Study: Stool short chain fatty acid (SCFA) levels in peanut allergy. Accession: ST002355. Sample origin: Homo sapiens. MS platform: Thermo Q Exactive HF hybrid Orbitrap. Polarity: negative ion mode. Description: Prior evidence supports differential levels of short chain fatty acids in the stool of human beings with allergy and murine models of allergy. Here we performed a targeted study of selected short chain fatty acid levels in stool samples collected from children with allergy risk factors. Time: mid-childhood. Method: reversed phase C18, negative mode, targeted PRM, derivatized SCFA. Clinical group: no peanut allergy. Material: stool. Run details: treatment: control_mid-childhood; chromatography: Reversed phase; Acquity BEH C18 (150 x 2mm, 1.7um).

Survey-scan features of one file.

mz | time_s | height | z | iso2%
301.1231 | 485 | 2.4e4 | - | -
368.0343 | 485 | 2.4e4 | - | -
182.9766 | 485 | 2.3e4 | - | -
211.1276 | 485 | 2.1e4 | - | -
362.8754 | 485 | 1.8e4 | - | -
317.9512 | 485 | 1.6e4 | - | -
220.9128 | 486 | 2.5e4 | - | -
300.9319 | 486 | 2.0e4 | - | -
396.8911 | 486 | 1.6e4 | - | -
343.1585 | 486 | 2.5e4 | - | -
196.9463 | 486 | 1.8e4 | - | -
171.0654 | 486 | 1.5e4 | - | -
362.9411 | 486 | 2.3e4 | - | -
324.9986 | 486 | 2.3e4 | - | -
427.9884 | 486 | 2.0e4 | - | -
317.0035 | 486 | 2.0e4 | - | -
403.8782 | 486 | 1.7e4 | - | -
484.1796 | 487 | 1.6e4 | - | -
374.9065 | 487 | 2.4e4 | - | -
299.9190 | 487 | 1.8e4 | - | -
180.8989 | 487 | 1.4e4 | - | -
162.8925 | 487 | 1.3e4 | - | -
320.9767 | 488 | 2.1e4 | - | -
296.8902 | 488 | 1.0e4 | - | -
187.9411 | 488 | 7.6e3 | - | -
286.9083 | 488 | 2.0e4 | - | -
182.8993 | 488 | 7.6e3 | - | -
153.9323 | 488 | 6.9e3 | - | -
222.1484 | 488 | 1.5e4 | - | -
368.8896 | 488 | 1.1e4 | - | -
288.9364 | 488 | 6.4e3 | - | -
185.0812 | 488 | 6.1e3 | - | -
385.9388 | 488 | 6.1e3 | - | -
232.9346 | 488 | 1.7e4 | - | -
308.1253 | 488 | 1.6e4 | - | -
199.9207 | 488 | 1.3e4 | - | -
280.0937 | 488 | 8.7e3 | - | -
164.9286 | 488 | 7.0e3 | - | -
160.8917 | 488 | 6.2e3 | - | -
252.9160 | 489 | 2.0e4 | - | -
343.1253 | 489 | 1.7e4 | - | -
327.9739 | 489 | 1.5e4 | - | -
311.0960 | 489 | 1.4e4 | - | -
266.9237 | 489 | 1.1e4 | - | -
302.8989 | 489 | 1.1e4 | - | -
227.0921 | 489 | 1.0e4 | - | -
398.8866 | 489 | 7.7e3 | - | -
265.8898 | 489 | 7.4e3 | - | -
309.8795 | 489 | 7.2e3 | - | -
174.9962 | 489 | 6.7e3 | - | -
320.9037 | 489 | 6.5e3 | - | -
314.8739 | 489 | 6.4e3 | - | -
202.9858 | 489 | 6.4e3 | - | -
162.0187 | 489 | 5.7e3 | - | -
230.1353 | 489 | 2.6e4 | - | -
265.9104 | 489 | 1.6e4 | - | -
209.9263 | 489 | 1.3e4 | - | -
301.9181 | 489 | 1.1e4 | - | -
277.8767 | 489 | 1.1e4 | - | -
252.9964 | 489 | 1.1e4 | - | -
343.8669 | 489 | 1.1e4 | - | -
232.9313 | 489 | 1.0e4 | - | -
309.8563 | 489 | 8.9e3 | - | -
433.8715 | 489 | 8.2e3 | - | -
329.8384 | 489 | 7.5e3 | - | -
229.8735 | 489 | 5.9e3 | - | -
181.0151 | 489 | 5.4e3 | - | -
261.8509 | 489 | 1.7e4 | - | -
442.8940 | 489 | 1.3e4 | - | -
165.0184 | 489 | 9.2e3 | - | -
228.9021 | 489 | 8.3e3 | - | -
359.8712 | 489 | 7.0e3 | - | -
166.0137 | 489 | 6.6e3 | - | -
154.9895 | 489 | 5.2e3 | - | -
265.1089 | 489 | 1.4e4 | - | -
323.9003 | 489 | 7.8e3 | - | -
176.9222 | 489 | 5.4e3 | - | -
362.1722 | 490 | 2.0e4 | - | -
252.0124 | 490 | 1.5e4 | - | -
234.7611 | 490 | 1.3e4 | - | -
267.9087 | 490 | 1.0e4 | - | -
246.9650 | 490 | 1.0e4 | - | -
339.2090 | 490 | 9.7e3 | - | -
195.0598 | 490 | 9.1e3 | - | -
293.8848 | 490 | 8.6e3 | - | -
309.8700 | 490 | 7.7e3 | - | -
462.8788 | 490 | 7.2e3 | - | -
196.9462 | 490 | 1.8e4 | - | -
288.9003 | 490 | 8.3e3 | - | -
201.9056 | 490 | 8.2e3 | - | -
291.8835 | 490 | 5.2e3 | - | -
365.8836 | 490 | 2.4e4 | - | -
198.9221 | 490 | 1.3e4 | - | -
324.0089 | 490 | 1.1e4 | - | -
209.9352 | 491 | 1.3e4 | - | -
283.9132 | 491 | 1.2e4 | - | -
212.8813 | 491 | 1.1e4 | - | -
301.1231 | 491 | 2.5e4 | - | -
400.0142 | 491 | 2.4e4 | - | -
420.0123 | 491 | 1.8e4 | - | -
327.0011 | 491 | 1.8e4 | - | -
349.9721 | 491 | 1.5e4 | - | -
427.9883 | 491 | 1.9e4 | - | -
196.9463 | 492 | 2.1e4 | - | -
196.9404 | 492 | 1.9e4 | - | -
178.0250 | 492 | 1.7e4 | - | -
313.1233 | 492 | 2.3e4 | - | -
253.9550 | 492 | 2.0e4 | - | -
330.0157 | 492 | 1.9e4 | - | -
232.7631 | 493 | 2.3e4 | - | -
208.9312 | 493 | 2.0e4 | - | -
174.8862 | 493 | 2.6e4 | - | -
322.9743 | 493 | 2.0e4 | - | -
232.9348 | 493 | 2.0e4 | - | -
182.9765 | 493 | 2.0e4 | - | -
272.8988 | 493 | 2.1e4 | - | -
352.1512 | 494 | 1.8e4 | - | -
319.9821 | 494 | 1.7e4 | - | -
228.1879 | 494 | 2.1e4 | - | -
171.0654 | 494 | 1.2e4 | - | -
312.1201 | 494 | 2.0e4 | - | -
320.0557 | 494 | 1.9e4 | - | -
343.9060 | 494 | 1.7e4 | - | -
212.8814 | 494 | 1.7e4 | - | -
326.0090 | 494 | 1.5e4 | - | -
201.1126 | 494 | 1.5e4 | - | -
335.0330 | 494 | 1.1e4 | - | -
329.0078 | 495 | 2.4e4 | - | -
337.0788 | 495 | 1.8e4 | - | -
163.9404 | 495 | 1.4e4 | - | -
196.9405 | 495 | 1.2e4 | - | -
443.8654 | 495 | 2.2e4 | - | -
219.1310 | 495 | 1.8e4 | - | -
216.2298 | 495 | 1.7e4 | - | -
230.7660 | 495 | 1.4e4 | - | -
165.0548 | 495 | 1.1e4 | - | -
213.3888 | 495 | 9.7e3 | - | -
159.0653 | 495 | 1.4e4 | - | -
199.0582 | 495 | 1.2e4 | - | -
235.9897 | 495 | 1.0e4 | - | -
372.9013 | 496 | 1.6e4 | - | -
243.9467 | 496 | 1.4e4 | - | -
234.7611 | 496 | 1.4e4 | - | -
294.1096 | 496 | 1.2e4 | - | -
277.8767 | 496 | 1.2e4 | - | -
239.1226 | 496 | 1.2e4 | - | -
154.9178 | 496 | 8.2e3 | - | -
153.9323 | 496 | 8.0e3 | - | -
300.9022 | 496 | 1.8e4 | - | -
200.9326 | 496 | 7.1e3 | - | -
337.8886 | 496 | 7.0e3 | - | -
232.7634 | 496 | 1.6e4 | - | -
252.0124 | 496 | 1.5e4 | - | -
302.8990 | 496 | 1.3e4 | - | -
244.9852 | 496 | 6.5e3 | - | -
294.9148 | 496 | 5.3e3 | - | -
181.0150 | 496 | 4.6e3 | - | -
252.9161 | 496 | 2.1e4 | - | -
199.9207 | 496 | 1.5e4 | - | -
201.9318 | 496 | 8.0e3 | - | -
323.9092 | 496 | 7.9e3 | - | -
250.9646 | 496 | 7.3e3 | - | -
411.8936 | 496 | 6.1e3 | - | -
185.0812 | 496 | 6.0e3 | - | -
244.9475 | 496 | 5.5e3 | - | -
198.0787 | 496 | 5.3e3 | - | -
377.8669 | 496 | 4.7e3 | - | -
191.9306 | 496 | 3.8e3 | - | -
195.0598 | 497 | 8.4e3 | - | -
157.8712 | 497 | 7.3e3 | - | -
288.9365 | 497 | 7.1e3 | - | -
180.8120 | 497 | 6.9e3 | - | -
492.8056 | 497 | 3.7e3 | - | -
176.8165 | 497 | 1.2e4 | - | -
266.9239 | 497 | 1.1e4 | - | -
468.8967 | 497 | 7.6e3 | - | -
199.9357 | 497 | 6.6e3 | - | -
284.9246 | 497 | 5.0e3 | - | -
222.1478 | 497 | 1.1e4 | - | -
226.9176 | 497 | 8.7e3 | - | -
369.9057 | 497 | 7.3e3 | - | -
297.9006 | 497 | 6.9e3 | - | -
174.9141 | 497 | 6.5e3 | - | -
171.0267 | 497 | 4.9e3 | - | -
192.8897 | 497 | 4.5e3 | - | -
168.9801 | 497 | 4.1e3 | - | -
399.9198 | 497 | 1.2e4 | - | -
226.9272 | 497 | 1.0e4 | - | -
445.1114 | 497 | 7.8e3 | - | -
488.8287 | 497 | 7.2e3 | - | -
228.9938 | 497 | 6.3e3 | - | -
254.9055 | 497 | 5.5e3 | - | -
226.8997 | 497 | 3.8e3 | - | -
248.9186 | 498 | 1.1e4 | - | -
387.8753 | 498 | 6.7e3 | - | -
255.9218 | 498 | 6.6e3 | - | -
264.9093 | 498 | 5.8e3 | - | -
444.8912 | 498 | 5.2e3 | - | -
180.9293 | 498 | 5.1e3 | - | -
218.9699 | 498 | 3.8e3 | - | -
265.9106 | 498 | 2.1e4 | - | -
259.9337 | 498 | 1.4e4 | - | -
324.8588 | 498 | 5.2e3 | - | -
225.1672 | 498 | 1.7e4 | - | -
157.8710 | 498 | 7.5e3 | - | -
310.1601 | 498 | 7.3e3 | - | -
323.9005 | 498 | 5.4e3 | - | -
181.9464 | 498 | 5.1e3 | - | -
229.9368 | 498 | 4.4e3 | - | -
243.9559 | 499 | 3.8e3 | - | -
316.9061 | 499 | 3.7e3 | - | -
196.9463 | 499 | 1.4e4 | - | -
174.9961 | 499 | 6.5e3 | - | -
342.9475 | 499 | 4.2e3 | - | -
226.9970 | 499 | 9.8e3 | - | -
209.0756 | 499 | 6.7e3 | - | -
340.8861 | 499 | 3.7e3 | - | -
355.8932 | 499 | 3.6e3 | - | -
327.1272 | 499 | 3.6e3 | - | -
228.1601 | 499 | 1.4e4 | - | -
322.9137 | 499 | 7.0e3 | - | -
274.9603 | 499 | 4.1e3 | - | -
283.9540 | 499 | 3.9e3 | - | -
229.1078 | 499 | 3.6e3 | - | -
225.0466 | 500 | 1.2e4 | - | -
157.8713 | 500 | 7.1e3 | - | -
234.1579 | 500 | 4.9e3 | - | -
184.8890 | 500 | 4.4e3 | - | -
257.9085 | 500 | 4.3e3 | - | -
187.0969 | 500 | 1.4e4 | - | -
313.1116 | 500 | 1.1e4 | - | -
311.8334 | 500 | 6.4e3 | - | -
326.0915 | 500 | 5.6e3 | - | -
323.0570 | 500 | 5.5e3 | - | -
297.1165 | 500 | 4.8e3 | - | -
257.8190 | 500 | 3.8e3 | - | -
361.0711 | 500 | 5.6e3 | - | -
461.0694 | 500 | 5.2e3 | - | -
156.9243 | 500 | 4.3e3 | - | -
365.1403 | 500 | 3.9e3 | - | -
332.9321 | 500 | 3.8e3 | - | -
166.9424 | 500 | 3.8e3 | - | -
218.9340 | 500 | 4.1e3 | - | -
299.0263 | 500 | 4.1e3 | - | -
280.0939 | 501 | 9.7e3 | - | -
225.1668 | 501 | 9.2e3 | - | -
256.0729 | 501 | 8.1e3 | - | -
294.1097 | 501 | 7.7e3 | - | -
292.9868 | 501 | 4.8e3 | - | -
181.0440 | 501 | 4.6e3 | - | -
262.8511 | 501 | 4.2e3 | - | -
421.1342 | 501 | 1.3e4 | - | -
365.8888 | 501 | 5.9e3 | - | -
248.0676 | 501 | 3.6e3 | - | -
370.1367 | 502 | 5.3e3 | - | -
160.8918 | 502 | 6.1e3 | - | -
290.8986 | 502 | 3.7e3 | - | -
352.9121 | 502 | 3.7e3 | - | -
241.8823 | 503 | 1.3e4 | - | -
385.1155 | 503 | 8.1e3 | - | -
181.0154 | 503 | 5.1e3 | - | -
339.1096 | 503 | 4.1e3 | - | -
453.1031 | 503 | 3.9e3 | - | -
196.8846 | 503 | 3.7e3 | - | -
154.9227 | 503 | 1.2e4 | - | -
303.1714 | 503 | 1.0e4 | - | -
371.1590 | 503 | 6.4e3 | - | -
366.1862 | 503 | 6.4e3 | - | -
155.9305 | 503 | 3.6e3 | - | -
349.1769 | 504 | 2.3e4 | 1 | -
357.1378 | 504 | 1.9e4 | - | -
164.8946 | 504 | 3.8e3 | - | -
361.8723 | 504 | 1.5e4 | - | -
311.9345 | 504 | 6.2e3 | - | -
166.0137 | 504 | 6.0e3 | - | -
343.1222 | 504 | 4.3e3 | - | -
287.9126 | 504 | 3.8e3 | - | -
352.1746 | 504 | 1.0e4 | - | -
413.0886 | 504 | 5.0e3 | - | -
379.1933 | 505 | 1.1e4 | - | -
384.1854 | 505 | 6.2e3 | - | -
397.8259 | 505 | 4.0e3 | - | -
174.9256 | 505 | 3.6e3 | - | -
453.2861 | 505 | 7.3e3 | - | -
257.1394 | 505 | 6.0e3 | - | -
358.1413 | 505 | 5.1e3 | - | -
180.9228 | 505 | 4.7e3 | - | -
429.1844 | 505 | 3.6e3 | - | -
315.1914 | 505 | 1.3e4 | - | -
229.1079 | 505 | 4.1e3 | - | -
319.8877 | 505 | 4.1e3 | - | -
385.9760 | 506 | 9.4e3 | - | -
338.0996 | 506 | 8.4e3 | - | -
221.9025 | 506 | 6.0e3 | - | -
181.9369 | 506 | 4.1e3 | - | -
387.1147 | 506 | 4.0e3 | - | -
311.8519 | 506 | 3.7e3 | - | -
174.9963 | 506 | 6.1e3 | - | -
225.1671 | 506 | 4.3e3 | - | -
304.9175 | 506 | 8.2e3 | - | -
259.1551 | 506 | 5.3e3 | - | -
445.1480 | 506 | 3.7e3 | - | -
191.9310 | 506 | 3.9e3 | - | -
327.8813 | 507 | 3.7e3 | - | -
366.1863 | 507 | 6.3e3 | - | -
154.9319 | 507 | 4.6e3 | - | -
196.8942 | 507 | 3.6e3 | - | -
237.9073 | 508 | 4.2e3 | - | -
229.9369 | 508 | 4.7e3 | - | -
207.0658 | 508 | 4.2e3 | - | -
196.9463 | 508 | 1.4e4 | - | -
238.0467 | 508 | 1.0e4 | - | -
291.8651 | 508 | 4.3e3 | - | -
257.9086 | 508 | 3.9e3 | - | -
194.9868 | 508 | 3.8e3 | - | -
390.9016 | 508 | 3.6e3 | - | -
271.9211 | 508 | 2.2e4 | - | -
385.1519 | 508 | 1.4e4 | - | -
388.1709 | 508 | 1.0e4 | - | -
235.8629 | 508 | 8.2e3 | - | -
420.8597 | 508 | 3.7e3 | - | -
181.9168 | 508 | 3.6e3 | - | -
283.9132 | 509 | 1.2e4 | - | -
436.8771 | 509 | 7.9e3 | - | -
393.8495 | 509 | 4.3e3 | - | -
305.9177 | 509 | 6.1e3 | - | -
385.8737 | 509 | 4.3e3 | - | -
179.0342 | 509 | 3.9e3 | - | -
155.9305 | 509 | 3.7e3 | - | -
315.8333 | 509 | 3.6e3 | - | -
306.0732 | 509 | 1.9e4 | 1 | -
450.1672 | 509 | 1.2e4 | - | -
352.8722 | 509 | 5.1e3 | - | -
363.0948 | 509 | 7.2e3 | - | -
336.0758 | 509 | 5.6e3 | - | -
209.8333 | 509 | 4.0e3 | - | -
390.8745 | 509 | 3.9e3 | - | -
300.0990 | 510 | 2.6e4 | 1 | -
346.1044 | 510 | 2.0e4 | 1 | -
411.1461 | 510 | 5.3e3 | - | -
180.8122 | 510 | 4.2e3 | - | -
159.8859 | 510 | 3.8e3 | - | -
355.8616 | 510 | 3.6e3 | - | -
414.0920 | 510 | 1.6e4 | 1 | -
241.8918 | 510 | 1.5e4 | - | -
388.8913 | 510 | 6.1e3 | - | -
340.8862 | 510 | 4.4e3 | - | -
236.8776 | 510 | 3.6e3 | - | -
329.1430 | 511 | 5.1e3 | - | -
229.0504 | 511 | 5.1e3 | - | -
261.9197 | 511 | 3.9e3 | - | -
199.0970 | 511 | 4.9e3 | - | -
243.1599 | 511 | 3.7e3 | - | -
370.1369 | 511 | 1.4e4 | - | -
310.1601 | 511 | 1.3e4 | - | -
342.9476 | 511 | 4.4e3 | - | -
230.9086 | 511 | 3.6e3 | - | -
424.1532 | 511 | 3.6e3 | - | -
157.8714 | 512 | 7.4e3 | - | -
154.8975 | 512 | 4.3e3 | - | -
404.0319 | 512 | 5.4e3 | - | -
354.8961 | 512 | 4.2e3 | - | -
218.9340 | 512 | 3.7e3 | - | -
343.1173 | 512 | 9.5e3 | - | -
294.1097 | 512 | 9.1e3 | - | -
365.8890 | 512 | 4.8e3 | - | -
406.0296 | 512 | 4.2e3 | - | -
196.9463 | 512 | 1.1e4 | - | -
233.9464 | 512 | 7.6e3 | - | -
375.1287 | 512 | 7.6e3 | - | -
373.9053 | 513 | 3.6e3 | - | -
349.1770 | 513 | 1.1e4 | - | -
303.1715 | 513 | 4.0e3 | - | -
157.8714 | 513 | 6.2e3 | - | -
255.1238 | 513 | 3.9e3 | - | -
325.9011 | 514 | 1.0e4 | - | -
162.0187 | 514 | 7.6e3 | - | -
345.8642 | 514 | 5.0e3 | - | -
379.9219 | 514 | 4.5e3 | - | -
331.1552 | 514 | 4.4e3 | - | -
164.8946 | 514 | 3.6e3 | - | -
174.9962 | 515 | 6.2e3 | - | -
207.9756 | 515 | 3.7e3 | - | -
170.8324 | 515 | 3.6e3 | - | -
235.9894 | 515 | 9.3e3 | - | -
160.9145 | 515 | 3.9e3 | - | -
235.8634 | 515 | 6.4e3 | - | -
470.1430 | 515 | 4.7e3 | - | -
389.1245 | 515 | 4.4e3 | - | -
290.8986 | 515 | 4.3e3 | - | -
327.9739 | 516 | 1.7e4 | - | -
294.9148 | 516 | 4.1e3 | - | -
432.8653 | 516 | 3.7e3 | - | -
332.9320 | 517 | 4.6e3 | - | -
284.9247 | 517 | 4.1e3 | - | -
186.9136 | 517 | 3.6e3 | - | -
275.1151 | 517 | 7.0e3 | - | -
157.8715 | 517 | 5.3e3 | - | -
297.1166 | 518 | 4.4e3 | - | -
237.9073 | 518 | 4.2e3 | - | -
